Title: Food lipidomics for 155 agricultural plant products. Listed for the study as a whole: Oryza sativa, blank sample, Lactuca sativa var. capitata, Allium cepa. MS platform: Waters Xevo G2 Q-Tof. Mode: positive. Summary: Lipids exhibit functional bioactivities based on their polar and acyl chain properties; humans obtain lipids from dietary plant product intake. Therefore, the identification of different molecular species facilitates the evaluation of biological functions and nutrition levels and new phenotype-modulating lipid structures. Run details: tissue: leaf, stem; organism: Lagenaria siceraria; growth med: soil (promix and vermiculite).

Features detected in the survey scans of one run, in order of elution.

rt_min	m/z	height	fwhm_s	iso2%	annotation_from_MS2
0.24	314.0631	4.8e3	5	-
0.24	367.0604	2.4e3	7	-
0.26	181.0492	2.4e4	7	-
0.26	165.0542	9.6e3	8	-
0.26	163.0385	8.7e3	7	-
0.26	395.0729	7.7e3	5	-
0.26	433.1127	7.2e3	8	-
0.26	366.0678	3.9e3	7	-
0.26	441.1153	2.9e3	5	-
0.26	195.0642	2.8e3	7	-
0.26	118.0860	2.2e3	7	-
0.26	219.0256	2.0e3	5	-
0.26	180.0856	1.7e3	7	-
0.26	383.0635	1.6e3	7	-
0.28	291.0468	2.8e4	7	-
0.28	275.0730	4.1e3	7	-
0.28	305.0618	4.0e3	6	-
0.28	259.0218	3.8e3	6	-
0.28	147.0439	3.2e3	7	-
0.28	189.0398	2.8e3	7	-
0.28	217.0714	1.9e3	7	-
0.31	349.0901	4.8e3	6	-
0.34	165.1026	1.8e3	5	-
0.35	202.1227	2.1e3	5	-
0.36	365.0803	4.3e3	2	-
0.39	365.0842	3.9e3	7	-
0.39	217.0485	1.9e3	4	-
0.63	268.1940	2.8e3	4	-
0.65	269.2007	6.0e3	8	-
0.78	227.0645	2.0e3	8	-
0.79	268.1913	7.6e3	7	-
0.80	267.1854	1.8e4	7	-
0.91	227.1655	1.8e3	7	-
0.97	452.3209	8.7e3	8	-
1.04	453.3246	2.1e3	6	-
1.28	309.1168	5.8e3	6	-
1.31	316.2822	7.7e3	7	2
1.31	279.1585	2.0e3	4	-
1.31	149.0223	5.3e3	6	-
1.34	279.1565	2.0e3	7	-
1.43	518.3229	4.4e3	11	-
1.52	353.2666	4.4e3	8	-
1.52	532.3481	2.6e3	5	-
1.53	409.2712	3.2e3	4	-
1.53	318.2987	1.1e4	5	3
1.58	381.2999	2.1e3	3	-
1.61	1037.0726	2.5e3	4	-
1.62	537.3038	2.0e3	10	-
1.63	521.3436	2.0e3	3	-
1.72	520.3388	7.0e3	6	-
1.74	302.3034	2.4e3	3	-
1.74	409.2700	1.6e3	4	-
1.76	1033.0751	2.3e3	3	-
1.77	1033.3217	3.3e3	4	-
1.77	618.4278	2.1e3	7	-
1.77	1033.8202	2.0e3	4	-
1.81	274.1576	2.2e3	5	-
1.83	487.2962	5.0e3	4	-
1.83	545.3474	2.9e3	4	-
1.83	546.3613	2.6e3	4	-
1.83	518.3390	1.8e3	3	-
1.84	504.3223	1.2e4	4	5
1.84	505.3233	4.2e3	5	-
1.84	532.3527	2.0e3	3	-
1.85	228.2313	3.8e3	4	-
1.87	601.4152	1.6e3	7	-
1.91	344.3163	2.0e3	4	-
1.93	496.3380	1.1e4	5	6	LPC 16:0, C24H50NO7P [M+H]+
1.96	454.2927	3.5e3	4	-
1.96	454.2872	3.5e3	4	-
1.97	409.3312	1.6e3	2	-
1.98	1032.8142	4.9e3	5	-
1.99	1033.0713	1.4e4	4	-
1.99	1376.7607	2.6e3	3	-
2.00	1033.3218	1.8e4	4	-
2.00	1033.8207	1.0e4	4	-
2.00	1032.8209	6.2e3	5	-
2.00	393.2787	2.1e3	4	-
2.01	446.3360	3.6e3	4	-
2.02	444.3090	1.3e4	5	-	C27H42NO4+
2.02	353.2674	9.1e3	4	-
2.02	261.2202	2.6e3	4	-
2.02	375.2680	2.5e3	4	-
2.03	370.2903	1.7e3	5	-
2.04	1022.8171	1.6e3	4	-
2.04	346.3304	2.6e3	5	-
2.06	619.4310	9.7e3	4	10
2.07	618.4249	1.0e4	4	-
2.12	394.3059	3.0e3	4	-
2.12	285.2215	1.6e3	5	-
2.13	1029.3194	5.3e4	4	-
2.13	1029.0681	4.5e4	4	-
2.13	1028.8195	1.9e4	4	-
2.13	1371.4310	6.8e3	4	-
2.15	1032.8228	3.7e3	4	-
2.17	383.3145	4.5e3	5	-
2.17	1032.5719	2.9e3	7	-
2.17	1032.3244	1.6e3	4	-
2.18	566.3788	1.8e5	5	7
2.20	420.3091	1.8e4	5	-	Tyr-C16:0, C25H41NO4 [M+H]+
2.20	381.2981	1.0e4	4	-
2.20	416.3357	1.8e3	3	-
2.25	337.2730	4.9e3	7	-
2.25	600.4111	2.0e3	4	-
2.29	377.2658	4.9e3	6	-
2.30	315.2518	3.9e4	4	-	C18H35O4+
2.30	263.2366	9.9e3	6	-
2.30	355.2834	9.7e3	6	-
2.30	245.2263	2.6e3	7	-
2.30	259.1911	2.3e3	4	-
2.32	446.3267	2.6e3	5	-
2.32	241.1792	2.6e3	4	-
2.32	301.2365	2.2e3	4	-
2.34	800.5067	2.1e3	5	-
2.36	1162.9983	4.0e3	3	-
2.36	646.4488	2.0e3	7	-
2.38	402.2994	4.2e3	3	-
2.39	256.2629	1.9e4	4	-
2.39	467.3262	2.7e3	3	-
2.39	619.4330	1.8e3	5	-
2.41	826.5244	2.2e3	6	-
2.42	524.3690	2.4e3	6	-
2.42	567.3938	2.1e3	7	-
2.44	784.4705	2.4e3	3	-
2.44	472.3389	2.1e3	3	-
2.48	1077.8797	2.1e3	3	-
2.51	331.2840	4.0e3	3	-
2.51	313.2734	2.8e3	6	-
2.53	429.3178	4.6e4	6	-
2.53	166.0870	8.1e3	6	-
2.53	450.2964	5.1e3	7	-
2.57	601.4212	1.6e5	9	9	C40H57O4+
2.57	600.4146	7.2e4	23	-
2.57	583.4122	4.6e4	9	12
2.57	1158.3347	1.7e4	5	-
2.57	565.4012	1.4e4	9	17
2.57	1157.6659	9.0e3	5	-
2.57	181.1232	4.0e3	9	-
2.60	617.4159	2.6e3	9	-
2.60	1077.8839	2.0e3	6	-
2.60	1078.5482	1.5e3	6	-
2.62	599.4080	4.6e3	13	-
2.62	828.5310	3.7e3	9	-
2.62	357.3003	2.5e3	8	-
2.64	409.3294	1.6e4	5	-
2.64	820.5444	6.2e3	9	15
2.64	449.3362	5.7e3	4	-
2.64	419.7789	2.1e3	7	-
2.66	1172.6815	3.4e3	5	-
2.68	1072.8819	6.0e3	5	-
2.71	601.4222	4.4e5	6	10	C40H57O4+
2.71	404.3151	1.4e5	6	-
2.71	383.3149	3.6e4	7	-
2.71	291.2681	2.1e4	7	-
2.71	986.6023	5.5e3	6	-
2.71	426.2989	3.3e3	6	-
2.71	602.3231	2.6e3	11	-
2.75	400.3425	1.6e4	6	-
2.78	804.5330	2.5e3	13	-
2.80	284.2939	2.4e4	4	-
2.80	763.4932	4.6e3	4	-
2.82	430.3295	3.3e4	5	5	C27H44NO3+
2.82	428.7871	1.6e3	8	-
2.85	1166.3510	1.0e4	3	-
2.85	822.5610	1.0e4	8	-
2.85	1168.3411	1.9e3	5	-
2.88	433.7950	5.5e3	6	-
2.88	441.7948	2.8e3	7	-
2.90	848.5756	1.2e4	8	-
2.91	806.5305	1.3e4	5	-
2.91	970.6058	2.1e3	8	-
2.91	412.7705	1.8e3	5	-
2.94	456.3449	2.7e4	5	-
2.96	824.5498	2.5e4	5	14
2.96	341.3037	4.3e3	7	-
2.96	611.4606	2.7e3	7	7
2.96	773.5147	2.5e3	6	-
2.96	776.5065	2.1e3	5	-
2.96	813.5204	2.1e3	9	-
2.97	359.3134	7.9e3	6	-
2.97	829.4995	5.2e3	8	-
2.97	611.4680	2.7e3	5	-
2.99	808.5583	2.4e3	9	-
2.99	379.2610	1.8e3	4	-
3.00	590.4395	3.4e3	5	-
3.05	601.4219	7.5e4	6	10
3.07	850.5918	1.7e4	8	16
3.07	434.8033	5.3e3	8	-
3.07	442.7983	3.6e3	9	-
3.09	808.5485	2.2e4	13	-
3.09	393.3347	1.8e4	6	-
3.09	413.7815	2.5e3	9	-
3.09	421.7764	2.5e3	13	-
3.09	599.4082	2.0e3	7	-
3.12	432.3459	1.1e5	6	-
3.12	391.2825	4.9e4	8	-
3.12	411.3455	2.7e4	8	-
3.12	149.0246	1.3e4	8	-
3.12	319.2991	1.1e4	8	-
3.12	167.0344	5.8e3	10	-
